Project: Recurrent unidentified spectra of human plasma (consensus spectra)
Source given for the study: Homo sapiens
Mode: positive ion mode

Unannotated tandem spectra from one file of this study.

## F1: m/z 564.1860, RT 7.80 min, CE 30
strong (>30%): 388.1536
medium (5-30%): 176.0820 389.1562
weak (<5%): 126.0549 186.0763 204.0869 564.1850

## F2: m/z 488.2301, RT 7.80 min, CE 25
strong (>30%): 70.0650 127.0864 155.0814
medium (5-30%): 128.0897 154.0861 172.0967 298.1505
weak (<5%): 156.0844 215.1392 229.1184 243.1339 252.1343 350.1463 367.1625 411.1935 421.1827 459.7197 466.2292

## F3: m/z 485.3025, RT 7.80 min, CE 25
strong (>30%): 154.0862 172.0968 412.7654 413.2668 485.3030
medium (5-30%): 171.1128 173.1001 189.1234 215.1392 263.1598 324.1911 327.7131 342.2021 391.2452 400.2509 403.7600 413.7678 421.2788 421.7735 476.2979 476.7985
weak (<5%): 197.1286

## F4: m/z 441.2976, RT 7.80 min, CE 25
strong (>30%): 441.2972
medium (5-30%): 315.1565
weak (<5%): 71.0839 80.9462 82.9432 89.0583 121.0632 133.0846 135.0013 164.9192 165.0897 308.0432 315.1780 336.0386 372.8771

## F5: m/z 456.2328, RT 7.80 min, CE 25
strong (>30%): 86.0966 120.0657 414.2694
medium (5-30%): 72.0808 74.0602 102.0551 110.0714 143.1178 167.0339 204.0867 215.1391 252.1091 272.1606 274.0920 292.1028 380.1679 415.2726
weak (<5%): 70.0652 156.0766 171.1128 233.1495 275.0951

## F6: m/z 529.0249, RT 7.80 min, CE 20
strong (>30%): 106.0498
medium (5-30%): 60.0442 84.0443 84.0806 86.0963 88.0391 101.0707 102.0547 129.1021 187.0712 213.1470 217.0818 243.1450 453.2817 524.5215 524.7722 525.0226 525.2736
weak (<5%): 130.0494 274.1033 520.2679 529.0252

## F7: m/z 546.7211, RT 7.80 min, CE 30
strong (>30%): 72.0809 102.0550 106.0499 172.0969 217.0820
medium (5-30%): 84.0445 104.1072 129.1024 153.9991 154.0863 171.1128 199.0713 201.1234 215.1392 229.1184 235.0924 262.2530 305.9785 415.6806 422.2039 440.2141 528.5149

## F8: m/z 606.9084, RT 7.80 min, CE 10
strong (>30%): 606.9075
weak (<5%): 600.9068

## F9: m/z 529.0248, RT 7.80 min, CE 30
strong (>30%): 60.0442 84.0442 84.0806 102.0547 106.0496 129.1019
medium (5-30%): 70.0649 86.0961 88.0390 101.0707 129.0653 183.1490 187.0710 199.0709 209.0917 211.1438 217.0816 226.1182 243.1449 274.1036 325.1868 453.2813

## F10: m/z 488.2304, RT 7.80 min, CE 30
strong (>30%): 70.0652 127.0866 155.0815
medium (5-30%): 110.0713 154.0863 172.0970 298.1513 350.1458
weak (<5%): 71.0685 128.0897 171.1129 197.1284 209.1033 213.0870 215.1393 229.1178 243.1336 310.1399 312.1562 352.1251 367.1614 421.1830

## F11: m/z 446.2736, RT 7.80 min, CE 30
strong (>30%): 154.0862 171.1128 172.0968 215.1390 246.1336 336.7181
medium (5-30%): 184.1207 197.1284 214.1549 228.1231 245.1495 263.1599 288.1917 306.1909 306.2036 337.1970 337.2199 342.2023 352.2154 352.7166 367.2338 384.2606

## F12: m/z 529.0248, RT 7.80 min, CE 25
strong (>30%): 60.0442 106.0496 129.1021
medium (5-30%): 70.0648 84.0442 84.0806 86.0962 88.0391 101.0707 102.0548 129.0654 183.1488 187.0713 199.0713 209.0919 213.1467 217.0817 226.1185 243.1453 274.1035 453.2819 524.7722

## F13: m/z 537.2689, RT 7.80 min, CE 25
strong (>30%): 86.0968 129.1024 132.1021 243.1339 471.7210 537.2687
medium (5-30%): 84.0445 84.0809 102.0553 167.0815 197.1286 201.0871 215.0848 261.1445 393.2039 398.1949 407.2005 457.7235 472.2222 480.7264 528.2639 528.7620

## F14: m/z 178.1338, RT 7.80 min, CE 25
strong (>30%): 178.1339
weak (<5%): 115.9793 127.9797 131.9742 132.9694

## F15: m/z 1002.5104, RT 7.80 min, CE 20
strong (>30%): 314.1713 427.2554 555.3501 576.2622 684.3925 1002.5100
medium (5-30%): 80.9483 86.0969 129.1027 242.1870 243.1346 313.2238 399.2602 428.2586 448.1677 666.3822 685.3960 689.3470 760.3832 799.4196 856.4429
weak (<5%): 577.2657

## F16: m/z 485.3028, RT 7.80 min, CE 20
strong (>30%): 172.0968 412.7655 485.3026
medium (5-30%): 154.0861 171.1126 342.2024 413.2669 476.2978 476.7985
weak (<5%): 173.1001 189.1232 327.7130 343.2052 391.2439 400.2498 413.7686 421.2796 421.7749 422.2722 446.2733 479.3065

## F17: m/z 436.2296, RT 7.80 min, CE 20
strong (>30%): 86.0966 132.1020 233.1497
medium (5-30%): 71.0857 74.0602 133.1053 145.0973 149.0234 167.0340 173.0921 284.1603 418.2188 436.2286
weak (<5%): 87.0999 100.0759 113.1325 189.0870 215.1390 234.1532 279.1590 361.6774 418.7201

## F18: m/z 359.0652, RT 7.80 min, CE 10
strong (>30%): 299.0435 317.0540 359.0645
medium (5-30%): 276.9539 294.9644 300.0469 318.9760 334.9954 335.1167 335.9460 336.9873 341.3047 353.1268
weak (<5%): 133.0607 183.0027 232.9970 257.0331 267.2687 294.9275 312.9371 313.8944 316.9851

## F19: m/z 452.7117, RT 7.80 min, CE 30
strong (>30%): 70.0642 127.0857 155.0807
medium (5-30%): 110.0704 128.0890 213.0863 227.1132 350.1454 421.1830 439.1934
weak (<5%): 312.1549 342.1408 352.1248 375.6742 424.2006 440.1966

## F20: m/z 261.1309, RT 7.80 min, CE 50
strong (>30%): 56.9638 84.9589 111.8912 129.9018 147.9125
medium (5-30%): 55.9333 93.0563 102.9694 106.0642 143.8810 165.9231 175.9075 193.9179 261.1307
weak (<5%): 72.9361 103.0058 120.0799 127.8860 157.8967 192.9105 210.9213

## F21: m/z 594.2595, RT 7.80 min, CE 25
strong (>30%): 110.0707 156.0762 346.0877 594.2594
medium (5-30%): 86.0959 88.0388 185.0552 195.0872 203.0658 213.0978 231.0607 350.1568 464.7225 517.5745 517.9086 538.7231 552.7208 553.2219 578.2683 588.2561 588.5890 588.9220

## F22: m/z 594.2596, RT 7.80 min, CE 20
strong (>30%): 594.2594
medium (5-30%): 110.0708 156.0763 346.0878 350.1568 588.2563 588.5892
weak (<5%): 203.0657 213.0978 231.0608 407.7012 459.1719 464.7226 479.2323 517.5746 517.9089 552.7210 553.2225 555.9174 556.2514 578.2684 588.9227

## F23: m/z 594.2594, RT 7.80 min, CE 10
strong (>30%): 594.2593 594.5933

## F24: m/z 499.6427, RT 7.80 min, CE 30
strong (>30%): 72.0807 84.0443 102.0549 187.0713 333.0841
medium (5-30%): 70.0287 76.0393 87.0553 130.0497 169.0606 213.0869 240.1342 241.0818 259.0923 268.1291 298.1032 319.0867 334.0854 337.1505 381.0125 436.0905 453.1183

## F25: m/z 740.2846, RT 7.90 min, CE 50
strong (>30%): 72.0804
medium (5-30%): 55.0539 70.0284 84.0440 87.0550 88.0390 97.0393 129.1019 169.0604 185.0554 194.0557 195.0398 212.0663
weak (<5%): 98.0232 130.0495 136.0389 141.0655 143.0447 150.0182 163.0498 167.0448 240.1340

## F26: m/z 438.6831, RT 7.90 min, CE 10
strong (>30%): 438.6829
weak (<5%): 72.0801 118.0856 153.9983 380.1435 429.6780 437.1524

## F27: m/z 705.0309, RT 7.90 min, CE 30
strong (>30%): 84.0806 129.1020
medium (5-30%): 70.0650 86.0963 101.1071 102.0547 106.0497 130.1053 183.1490 187.0712 208.1079 209.0919 211.1438 217.0817 226.1184 243.1449 313.1865 325.1867 453.2819
weak (<5%): 198.1234 212.1027 240.1342

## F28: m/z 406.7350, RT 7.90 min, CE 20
strong (>30%): 86.0958 209.0916
medium (5-30%): 70.0645 84.0438 132.1013 181.0966 293.6867 294.1803
weak (<5%): 87.0990 101.0703 135.0022 210.0632 210.0948 243.1337 285.1736 322.1758 338.9042 342.1880 342.2133 399.2347

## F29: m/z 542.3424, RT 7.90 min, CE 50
strong (>30%): 154.0862
medium (5-30%): 153.1022 155.0894 171.1127 172.0967 196.1444 197.1284 214.1549
weak (<5%): 110.0599 110.0963 126.0913 184.1205 324.1919 342.2021 366.2498 367.2332 384.2602

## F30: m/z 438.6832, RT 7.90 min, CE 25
strong (>30%): 72.0800 118.0855
medium (5-30%): 70.0644 74.0051 104.0521 120.0106 129.1015 153.9984 155.0808 177.9985 219.0792 223.0200 246.1338 311.1709 316.1322 320.0731 340.0992 355.1702 422.2033 437.1521 438.6832
weak (<5%): 187.1070

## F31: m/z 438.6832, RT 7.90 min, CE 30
strong (>30%): 70.0644 72.0800 118.0856 129.1016 177.9985
medium (5-30%): 74.0052 84.0800 104.0522 120.0107 153.9985 155.0808 195.1122 209.0917 219.0792 246.1339 311.1710 320.0729 340.0994 412.2191 422.2034
weak (<5%): 223.0202 423.2067

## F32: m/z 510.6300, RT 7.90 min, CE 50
strong (>30%): 72.0808 323.1024 341.1130
medium (5-30%): 70.0287 84.0443 87.0553 98.0236 171.0075 237.0181 255.0287 263.0261 268.0239 269.0919 283.0235 286.0344 287.1024 296.0540 322.0766 330.0737 344.0712 489.0237 507.0341

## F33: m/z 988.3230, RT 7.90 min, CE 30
strong (>30%): 329.1195 421.1804 475.1046 492.1312 540.1787 558.1894 572.1208 590.1310 655.2054
medium (5-30%): 174.0138 249.0461 256.0304 271.0299 288.0564 360.0776 368.0464 437.0882 443.1627 457.0943 518.1968 554.1098 637.1951

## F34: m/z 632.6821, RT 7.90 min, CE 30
strong (>30%): 120.0807 129.1021 172.0715 175.1188 319.1399
medium (5-30%): 84.0807 86.0963 87.0552 110.0711 127.0501 130.1053 144.0766 225.0983 274.1186 276.1704 302.1136 320.1434 632.6824
weak (<5%): 70.0649 121.0839 155.0449 343.1763

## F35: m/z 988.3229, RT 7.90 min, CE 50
strong (>30%): 120.0031 174.0136 213.0245 231.0350 256.0303 329.1193
medium (5-30%): 62.9817 159.0139 159.9979 173.0295 177.0244 187.0452 249.0461 257.0144 271.0301 284.0982 307.1375 312.0933 318.0691 342.0673 360.0784 421.1802

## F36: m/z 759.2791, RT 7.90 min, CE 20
strong (>30%): 184.0735 245.0770 262.1034 345.1041 346.0880 475.1305 492.1571 498.1827
medium (5-30%): 203.0664 231.0614 240.1344 268.1292 330.1296 429.1252 457.1198 474.1465 480.1723 591.2253 595.1996 612.2252 613.2095 741.2677

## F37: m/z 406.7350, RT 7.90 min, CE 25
strong (>30%): 86.0958 209.0916
medium (5-30%): 70.0645 84.0438 132.1012 181.0966 342.2133
weak (<5%): 80.9471 87.0991 101.0702 135.0021 182.1000 199.1071 210.0629 210.0950 214.1292 243.1334 293.6867 294.1816 338.9041 342.1880

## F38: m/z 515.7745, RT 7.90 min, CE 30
strong (>30%): 72.0811 86.0967 229.1184
medium (5-30%): 84.0446 84.0810 90.0552 102.0552 118.0864 129.1024 183.1130 189.1235 201.1235 245.0770 335.1166 353.1271 358.1607 485.2721
weak (<5%): 87.0999 157.1337 201.0873 457.2297 468.2450

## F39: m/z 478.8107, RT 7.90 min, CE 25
strong (>30%): 154.0862 171.1128 172.0968 384.7523 385.2537 469.8053 470.3064 478.8106
medium (5-30%): 214.1550 215.1390 232.1654 299.6993 342.2020 354.2259 363.2314 375.7475 384.2603 393.2659 393.7670 448.2840 448.7859 470.8082

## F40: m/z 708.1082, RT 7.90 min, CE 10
strong (>30%): 708.1077 708.3582

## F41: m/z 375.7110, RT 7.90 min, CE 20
strong (>30%): 375.7109
medium (5-30%): 86.0966 102.0552 129.1024 132.1020 240.1344 243.1340 310.1636 319.1689 366.7056
weak (<5%): 84.0446 197.1285 251.1503 261.1449 296.1662 310.6651 319.6703 335.1165 352.7082 353.1273 353.2175 367.2070

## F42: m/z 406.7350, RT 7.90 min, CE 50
strong (>30%): 70.0649 86.0961
medium (5-30%): 84.0441 101.0706 112.0866 115.0863 140.0815 181.0969 197.1030 209.0917 214.1297
weak (<5%): 71.0682 102.0545 155.0812 157.1079 164.9201 172.1078 197.1281 242.1497 243.1336 327.2138 360.1989

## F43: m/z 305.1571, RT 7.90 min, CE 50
strong (>30%): 84.9587 102.9693 163.8847
medium (5-30%): 55.9333 56.9637 67.0532 79.0532 81.0689 91.0532 93.0689 111.8684 120.9800 176.9376 180.8875 181.8953 182.8384 184.9194 191.8798 198.8984 208.8826 226.8932 305.1570

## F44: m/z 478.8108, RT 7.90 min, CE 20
strong (>30%): 469.8053 478.8105
medium (5-30%): 171.1127 172.0968 232.1656 384.7525 393.2661 448.2841 448.7856 470.3067
weak (<5%): 154.0863 214.1547 215.1391 299.6999 342.2022 363.2316 363.7330 384.2605 385.2541 393.7675 449.2868 470.8076

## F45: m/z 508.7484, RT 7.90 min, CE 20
strong (>30%): 148.0606 235.0927
medium (5-30%): 86.0967 102.0552 130.0501 217.0820 236.0963 499.7431 500.2446 508.7484
weak (<5%): 60.0447 149.0639 199.0715 348.1766 368.1567 377.7085 382.7004 417.2112 421.2241 426.2166 435.2218 481.2405

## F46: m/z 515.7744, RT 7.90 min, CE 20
strong (>30%): 72.0811 86.0967 189.1235 201.1235 229.1184
medium (5-30%): 90.0552 102.0551 118.0864 129.1024 183.1131 201.0871 230.1218 247.1287 353.1271 358.1609 429.2344 457.2258 471.2498 475.2365 485.2713 493.2465 515.7745

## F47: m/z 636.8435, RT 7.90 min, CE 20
strong (>30%): 636.8430
medium (5-30%): 129.1024 204.1344
weak (<5%): 84.0811 86.0967 130.1056 242.1863 317.2183 357.2132 446.2607 575.3034 628.3310 628.8318

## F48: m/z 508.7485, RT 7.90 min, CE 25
strong (>30%): 148.0607 235.0927
medium (5-30%): 60.0447 84.0447 86.0967 102.0553 130.0501 217.0821 236.0963 368.1565 481.2405
weak (<5%): 74.0604 110.0716 149.0640 189.0872 199.0716 201.1236 251.1504 377.7085 499.7434

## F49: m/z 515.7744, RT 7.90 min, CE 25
strong (>30%): 72.0811 86.0967 201.1235 229.1184
medium (5-30%): 90.0553 102.0553 118.0864 129.1024 183.1131 189.1235 230.1220 335.1169 353.1271 358.1607 457.2282 475.2369 485.2718 493.2470
weak (<5%): 87.1000 201.0872 245.0772 468.2453

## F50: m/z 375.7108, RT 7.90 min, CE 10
strong (>30%): 375.7108
weak (<5%): 375.2507 375.6232 376.1221

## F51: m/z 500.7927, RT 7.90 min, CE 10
strong (>30%): 500.7923
weak (<5%): 500.4823 500.9792

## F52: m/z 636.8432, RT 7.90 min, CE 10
strong (>30%): 636.8428

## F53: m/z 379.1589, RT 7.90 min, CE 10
strong (>30%): 379.1585
weak (<5%): 155.0416 315.8854 337.1805 337.2049 355.1928 355.2155 355.7994 355.8728 357.0068 362.1316

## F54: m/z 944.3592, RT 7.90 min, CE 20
strong (>30%): 230.0756 240.1329 244.0913 245.0947 344.1191 359.1184 373.1340 374.1375 382.1707 383.1747 497.1979 498.2015 499.2041 741.2872 742.2896
medium (5-30%): 268.1276 316.1116 354.1760 448.1663 449.1695 612.2446 740.2833

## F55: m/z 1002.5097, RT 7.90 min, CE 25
strong (>30%): 129.1026 314.1712 427.2554 576.2621 684.3928
medium (5-30%): 84.0812 86.0968 242.1866 243.1342 313.2237 315.1747 373.1717 399.2604 442.2664 448.1678 555.3500 666.3812 685.3946 689.3473 760.3825 799.4214 1002.5105

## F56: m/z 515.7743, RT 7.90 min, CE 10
strong (>30%): 515.7740
medium (5-30%): 229.1185 471.2504 475.2363
weak (<5%): 72.0809 86.0965 90.0549 118.0863 129.1022 189.1234 247.1289 358.1608 457.2284 471.7517 493.2465 506.7685 507.2659

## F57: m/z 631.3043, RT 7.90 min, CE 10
strong (>30%): 218.1135 346.1718 417.2089 516.2772 531.2399 631.3037
medium (5-30%): 200.1030 256.1288 274.1397 328.1616 329.1452 347.1752 402.1981 418.2116 532.2430 586.7791 587.2826 618.2718 622.7953
weak (<5%): 201.0869 219.1169 517.2798

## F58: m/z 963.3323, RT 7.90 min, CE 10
strong (>30%): 740.2838 944.3580 963.3317
medium (5-30%): 448.1670 611.2406 677.2381 741.2862 869.3264 870.3283 927.3329 945.3610
weak (<5%): 563.1945 926.3451 946.3638

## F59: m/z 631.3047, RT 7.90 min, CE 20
strong (>30%): 200.1031 218.1137 328.1618 417.2093
medium (5-30%): 72.0812 101.0713 201.0870 228.1342 240.0979 256.1294 257.1242 264.2686 274.1397 329.1456 346.1721 400.1827 402.1979 427.2301 513.2300 516.2774 531.2409 612.6077

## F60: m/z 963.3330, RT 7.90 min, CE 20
strong (>30%): 497.1989 611.2417 740.2842 741.2865
medium (5-30%): 244.0929 316.1138 344.1203 359.1197 373.1354 382.1722 430.1573 448.1673 488.1621 563.1949 594.2150 602.2044 612.2399 677.2355 723.2592 852.3003 869.3261 870.3288

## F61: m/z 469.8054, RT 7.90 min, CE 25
strong (>30%): 154.0863 171.1128 172.0968 290.6944 375.7471 460.8000 461.3015 469.8055
medium (5-30%): 173.1002 214.1552 215.1391 232.1656 291.1967 342.2025 354.2259 375.2559 376.2487 384.2604 384.7617 439.2788 439.7805 461.8033

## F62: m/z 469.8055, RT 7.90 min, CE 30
strong (>30%): 154.0862 171.1127 172.0968 290.6943 375.7473
medium (5-30%): 155.0895 173.1002 197.1285 214.1552 215.1389 232.1657 291.1962 354.2257 367.2359 375.2561 376.2488 384.2602 439.2788 460.8003 461.3013 469.8062
weak (<5%): 461.8017

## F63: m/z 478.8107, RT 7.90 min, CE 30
strong (>30%): 154.0862 171.1128 172.0968 384.7524
medium (5-30%): 197.1285 214.1550 215.1390 232.1656 269.1733 290.6942 299.6994 342.2020 354.2257 363.2306 367.2334 375.7471 384.2606 385.2524 393.2655 402.2709 469.8056 470.3066
